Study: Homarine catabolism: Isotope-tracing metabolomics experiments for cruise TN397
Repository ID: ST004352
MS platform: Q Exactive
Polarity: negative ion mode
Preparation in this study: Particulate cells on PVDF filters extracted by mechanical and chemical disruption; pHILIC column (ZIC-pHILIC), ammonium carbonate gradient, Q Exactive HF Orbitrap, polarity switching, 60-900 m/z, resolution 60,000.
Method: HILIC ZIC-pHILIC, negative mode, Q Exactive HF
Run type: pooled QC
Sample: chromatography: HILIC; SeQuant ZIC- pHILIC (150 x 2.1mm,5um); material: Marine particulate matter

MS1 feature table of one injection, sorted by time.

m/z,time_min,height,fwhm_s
124.014,21.72,3.9e4,21
161.082,21.73,1.0e5,15
61.027,21.73,8.0e4,24
149.054,21.73,5.0e4,41
168.041,21.73,4.5e4,11
181.072,21.73,4.1e4,7
188.954,21.75,4.6e4,10
86.024,21.77,4.6e5,128
95.024,21.77,4.6e5,42
200.057,21.77,4.7e4,41
170.046,21.77,4.5e4,7
135.019,21.78,6.8e4,28
117.045,21.78,6.0e4,113
107.037,21.78,5.7e4,6
232.084,21.78,4.4e4,28
153.030,21.78,4.4e4,22
229.084,21.78,4.2e4,7
84.044,21.78,4.0e4,7
164.939,21.80,4.8e4,8
227.057,21.80,4.7e4,12
156.041,21.80,3.9e4,5
137.940,21.81,1.0e5,70
61.037,21.81,7.3e4,7
115.050,21.84,5.5e4,49
123.038,21.84,5.0e4,49
61.002,21.86,1.3e5,7
96.019,21.86,7.6e4,27
188.954,21.87,5.9e4,74
80.024,21.89,5.0e4,10
147.056,21.89,4.1e4,15
207.088,21.89,4.1e4,32
89.013,21.91,1.8e5,59
120.019,21.91,1.2e5,73
117.020,21.91,9.0e4,26
214.081,21.92,7.2e4,21
198.955,21.92,5.4e4,9
93.019,21.92,4.1e4,11
176.057,21.92,3.8e4,40
135.038,21.94,4.0e4,7
92.959,21.94,3.7e4,11
61.998,21.95,1.0e5,28
61.004,21.95,7.3e4,22
165.041,21.95,5.8e4,62
148.062,21.95,4.2e4,10
121.059,21.95,4.2e4,18
109.941,21.98,5.3e4,73
99.008,21.98,4.9e4,21
61.017,22.00,4.3e5,14
61.027,22.00,9.3e4,28
84.044,22.00,5.3e4,7
88.987,22.00,4.6e4,6
93.028,22.01,5.7e4,46
272.924,22.01,5.0e4,12
124.039,22.01,4.9e4,16
164.939,22.03,5.1e4,9
283.264,22.05,5.3e4,14
156.041,22.05,3.9e4,15
249.970,22.06,5.2e4,26
127.014,22.06,4.2e4,25
133.040,22.08,1.4e5,29
88.039,22.08,5.4e4,7
162.030,22.08,5.0e4,36
107.024,22.09,4.6e5,13
164.057,22.09,4.9e4,6
112.003,22.09,4.8e4,48
225.089,22.09,4.8e4,9
143.070,22.09,3.8e4,15
214.933,22.09,3.7e4,5
125.071,22.12,5.8e4,56
109.003,22.12,3.9e4,7
66.017,22.14,6.6e4,18
69.016,22.14,5.6e4,12
124.040,22.14,5.4e4,35
148.062,22.14,4.8e4,8
190.062,22.14,4.4e4,13
135.944,22.16,2.3e5,69
88.003,22.16,1.6e5,52
112.050,22.16,4.5e4,37
61.001,22.17,4.0e5,14
167.057,22.17,5.5e4,14
203.093,22.19,6.8e4,63
158.072,22.19,6.1e4,59
227.058,22.19,5.1e4,15
226.896,22.19,3.9e4,13
196.062,22.19,3.7e4,22
107.043,22.20,3.8e5,148
111.055,22.20,3.7e5,91
177.078,22.20,1.8e5,27
61.009,22.20,1.8e5,17
89.013,22.20,1.6e5,35
165.077,22.20,9.0e4,36
146.054,22.20,8.7e4,5
158.046,22.20,8.3e4,11
214.080,22.20,7.8e4,38
162.078,22.20,7.2e4,13
123.030,22.20,7.1e4,32
171.138,22.20,6.4e4,79
210.078,22.20,5.7e4,49
185.083,22.20,5.6e4,23
121.059,22.20,5.1e4,11
203.057,22.20,4.6e4,30
102.988,22.20,4.0e4,10
100.003,22.22,1.0e5,82
168.077,22.25,4.2e4,28
122.071,22.25,4.2e4,8
144.019,22.25,4.2e4,7
76.990,22.26,2.7e5,36
283.264,22.26,4.7e4,10
117.091,22.28,4.0e4,7
117.020,22.30,1.3e5,9
143.035,22.30,6.7e4,13
176.082,22.30,5.5e4,38
232.084,22.30,5.4e4,4
169.051,22.30,5.1e4,39
164.065,22.30,4.2e4,10
217.073,22.30,4.1e4,21
61.009,22.31,1.5e5,11
82.048,22.31,4.7e4,10
103.039,22.33,5.2e4,49
272.924,22.34,5.0e4,14
83.993,22.36,4.0e4,11
91.021,22.37,2.6e5,165
93.020,22.37,6.5e4,71
191.975,22.37,5.7e4,14
114.055,22.37,4.2e4,6
128.009,22.37,3.8e4,11
91.039,22.39,6.9e4,106
116.079,22.39,4.4e4,7
204.089,22.40,6.1e4,105
61.002,22.45,2.5e5,4
109.003,22.47,4.0e4,15
69.016,22.50,6.0e4,20
210.059,22.51,1.3e5,33
199.062,22.51,5.1e4,35
225.089,22.51,4.7e4,9
61.009,22.53,1.6e5,8
190.073,22.53,1.2e5,41
84.044,22.53,5.9e4,50
148.062,22.53,4.6e4,8
138.030,22.54,1.5e5,9
249.970,22.54,5.2e4,17
76.990,22.56,2.8e5,16
218.068,22.56,4.3e4,16
115.005,22.56,4.1e4,8
61.017,22.58,4.6e5,11
61.009,22.58,1.6e5,13
200.094,22.58,6.6e4,46
228.070,22.58,6.2e4,13
92.013,22.58,4.6e4,24
93.033,22.59,3.0e5,270
147.056,22.59,5.7e4,46
139.062,22.59,5.1e4,9
185.046,22.59,3.9e4,10
94.029,22.61,1.9e5,89
173.083,22.61,1.2e5,29
201.078,22.61,9.5e4,47
172.051,22.61,7.6e4,49
174.078,22.61,6.9e4,45
232.084,22.61,4.8e4,11
220.084,22.61,4.1e4,12
147.067,22.62,2.3e5,88
189.078,22.62,2.2e5,91
139.050,22.62,1.6e5,10
172.062,22.62,1.5e5,28
108.056,22.62,1.4e5,51
104.024,22.62,1.2e5,16
108.044,22.62,7.0e4,34
167.057,22.62,6.6e4,12
155.045,22.62,5.8e4,80
122.071,22.62,5.6e4,9
113.023,22.62,4.9e4,14
100.998,22.62,4.0e4,6
103.029,22.62,3.9e4,6
153.066,22.62,3.8e4,7
123.055,22.64,4.3e5,139
96.008,22.64,1.9e5,33
211.912,22.64,4.7e4,8
164.065,22.64,3.9e4,11
162.067,22.65,2.8e5,97
67.029,22.65,2.6e5,61
144.056,22.65,2.0e5,39
216.089,22.65,1.3e5,21
117.020,22.65,1.1e5,10
108.039,22.65,8.8e4,43
115.029,22.65,8.2e4,63
112.051,22.65,6.9e4,27
203.093,22.65,6.4e4,5
96.032,22.65,4.7e4,5
119.035,22.67,6.5e4,89
172.007,22.68,4.4e4,8
61.036,22.72,1.0e5,17
117.045,22.73,8.9e4,24
155.035,22.73,4.6e4,21
89.013,22.75,2.4e5,14
272.924,22.75,6.0e4,20
219.088,22.75,5.5e4,33
118.040,22.76,3.8e5,91
116.024,22.76,2.3e5,77
110.043,22.76,1.6e5,67
117.020,22.76,1.1e5,7
198.078,22.76,1.0e5,44
176.082,22.76,5.8e4,52
118.004,22.76,5.8e4,35
68.024,22.76,5.3e4,5
234.099,22.76,4.9e4,11
143.070,22.76,4.3e4,9
108.027,22.76,4.2e4,7
206.068,22.76,4.1e4,7
192.077,22.76,4.0e4,20
153.066,22.76,3.8e4,4
159.067,22.78,3.1e5,83
186.078,22.78,1.7e5,121
119.060,22.78,8.8e4,74
180.077,22.78,7.6e4,17
141.066,22.78,6.8e4,21
99.008,22.78,5.9e4,40
196.062,22.78,5.5e4,24
207.088,22.78,5.4e4,50
207.953,22.78,4.7e4,13
121.051,22.79,4.5e5,126
130.040,22.79,4.5e5,138
171.067,22.79,2.6e5,117
96.056,22.79,1.6e5,139
146.071,22.79,1.4e5,45
61.003,22.79,1.1e5,13
188.057,22.79,9.2e4,41
214.080,22.79,9.1e4,9
164.082,22.79,8.5e4,7
176.057,22.79,6.9e4,72
156.056,22.79,6.7e4,50
230.105,22.79,5.8e4,10
169.051,22.79,5.6e4,28
150.066,22.81,4.1e5,92
111.055,22.81,4.0e5,95
133.051,22.81,3.8e5,143
157.051,22.81,3.5e5,106
138.066,22.81,2.7e5,37
94.003,22.81,2.2e5,5
173.046,22.81,1.7e5,49
134.071,22.81,1.4e5,15
165.041,22.81,1.1e5,4
184.062,22.81,1.0e5,25
133.059,22.81,8.4e4,98
142.040,22.81,8.4e4,29
220.084,22.81,7.5e4,3
93.045,22.81,7.2e4,64
199.062,22.81,6.5e4,38
210.078,22.81,6.3e4,17
229.084,22.81,6.0e4,10
136.014,22.81,6.0e4,37
203.093,22.81,5.3e4,37
218.068,22.81,4.6e4,27
227.057,22.81,4.4e4,11
228.089,22.82,9.6e4,10
135.038,22.84,5.8e4,47
88.039,22.84,4.9e4,46
88.987,22.84,4.6e4,16
114.055,22.84,3.7e4,9
94.040,22.86,7.5e4,44
217.073,22.86,5.2e4,35
168.077,22.87,5.0e4,51
178.073,22.89,4.9e4,34
119.048,22.89,4.1e4,8
125.071,22.90,5.8e4,32
122.071,22.90,4.5e4,22
256.947,22.90,4.0e4,8
61.005,22.92,8.0e4,8
158.072,22.92,6.5e4,43
214.080,22.92,5.8e4,8
68.024,22.93,5.5e4,27
132.039,22.93,4.5e4,21
226.073,22.93,3.8e4,7
163.051,22.95,5.5e4,30
121.003,22.95,4.5e4,15
80.024,22.97,6.8e4,79
211.912,22.98,4.0e4,6
89.013,23.00,2.1e5,36
108.032,23.00,3.9e4,8
91.021,23.01,2.4e5,96
61.009,23.01,1.6e5,18
194.057,23.01,5.2e4,38
207.953,23.01,5.2e4,7
122.054,23.01,3.9e4,8
125.054,23.01,3.8e4,10
61.998,23.03,7.9e4,26
61.017,23.04,4.4e5,4
61.027,23.04,9.6e4,57
174.067,23.04,8.5e4,40
214.081,23.04,6.9e4,14
181.073,23.04,5.6e4,30
153.041,23.04,4.0e4,8
202.073,23.06,1.3e5,46
79.029,23.06,1.1e5,30
117.091,23.06,4.6e4,16
191.093,23.06,4.5e4,12
119.024,23.07,3.2e5,51
160.051,23.07,2.1e5,38
146.035,23.07,2.1e5,37
187.062,23.07,2.1e5,27
133.040,23.07,2.1e5,55
117.020,23.07,1.1e5,19
205.073,23.07,1.1e5,18
132.019,23.07,9.7e4,37
177.041,23.07,9.0e4,13
159.030,23.07,8.2e4,37
162.030,23.07,8.2e4,26
203.057,23.07,7.0e4,29
143.035,23.07,6.9e4,29
183.067,23.07,6.8e4,17
153.066,23.07,5.8e4,34
155.035,23.07,5.0e4,19
147.030,23.09,9.6e4,55
272.924,23.09,5.1e4,39
167.045,23.09,5.1e4,42
61.009,23.11,1.6e5,4
89.023,23.11,1.5e5,124
61.027,23.11,6.3e4,22
92.013,23.11,6.2e4,39
137.071,23.11,4.4e4,15
135.067,23.12,9.3e4,28
180.041,23.12,5.9e4,29
141.066,23.12,5.2e4,23
96.032,23.12,4.5e4,13
77.013,23.12,3.9e4,12
111.019,23.14,4.1e5,65
94.029,23.14,2.9e5,48
94.040,23.14,8.2e4,13
162.078,23.14,6.2e4,55
146.046,23.14,5.4e4,8
229.084,23.14,4.9e4,14
189.041,23.18,6.0e4,28
134.981,23.20,1.3e5,41
143.071,23.20,3.7e4,5
96.044,23.25,6.1e4,45
91.031,23.25,5.0e4,8
120.019,23.26,2.0e5,51
61.003,23.26,1.0e5,4
160.062,23.26,9.5e4,24
192.972,23.26,6.9e4,65
191.975,23.26,6.8e4,52
186.067,23.26,4.5e4,10
94.004,23.29,1.5e5,5
137.046,23.29,1.5e5,37
200.057,23.29,7.1e4,28
208.950,23.29,6.6e4,57
232.084,23.29,5.7e4,39
61.037,23.29,5.1e4,8
163.051,23.29,4.1e4,6
151.062,23.31,1.2e5,50
149.035,23.31,9.8e4,31
137.054,23.31,7.9e4,9
190.062,23.31,6.6e4,23
218.068,23.31,5.3e4,15
230.068,23.31,5.0e4,7
227.057,23.31,5.0e4,56
199.170,23.31,3.7e4,17
138.914,23.32,5.8e4,9
94.992,23.34,2.9e5,37
172.007,23.34,4.9e4,34
214.080,23.37,6.4e4,20
132.983,23.39,4.4e5,34
119.035,23.40,3.9e4,12
61.017,23.45,4.0e5,10
61.027,23.45,9.0e4,22
68.024,23.45,5.6e4,8
124.051,23.46,3.3e5,5
214.081,23.48,7.7e4,16
117.091,23.48,3.8e4,19
87.008,23.50,2.4e5,165
161.083,23.50,3.9e4,6
61.004,23.51,7.0e4,9
184.062,23.51,4.5e4,8
215.009,23.51,4.4e4,12
76.990,23.53,3.8e5,52
100.984,23.54,1.3e5,59
172.051,23.54,3.9e4,22
61.037,23.57,6.5e4,11
61.001,23.59,2.7e5,8
217.073,23.59,4.6e4,8
110.035,23.60,2.8e5,7
94.992,23.62,3.0e5,18
61.004,23.65,5.8e4,15
61.043,23.68,4.7e4,42
174.078,23.68,4.3e4,6
119.035,23.68,4.2e4,7
232.084,23.70,4.2e4,4
91.031,23.71,4.3e4,16
94.992,23.73,3.2e5,8
172.007,23.73,4.8e4,22
76.990,23.75,3.8e5,15
117.020,23.75,6.9e4,12
207.088,23.75,3.9e4,14
115.039,23.76,2.1e5,100
61.009,23.76,1.3e5,12
88.003,23.81,1.9e5,78
111.019,23.85,3.6e5,5
94.992,23.85,3.0e5,10
226.896,23.85,3.9e4,7
87.008,23.87,3.1e5,21
110.043,23.87,1.4e5,13
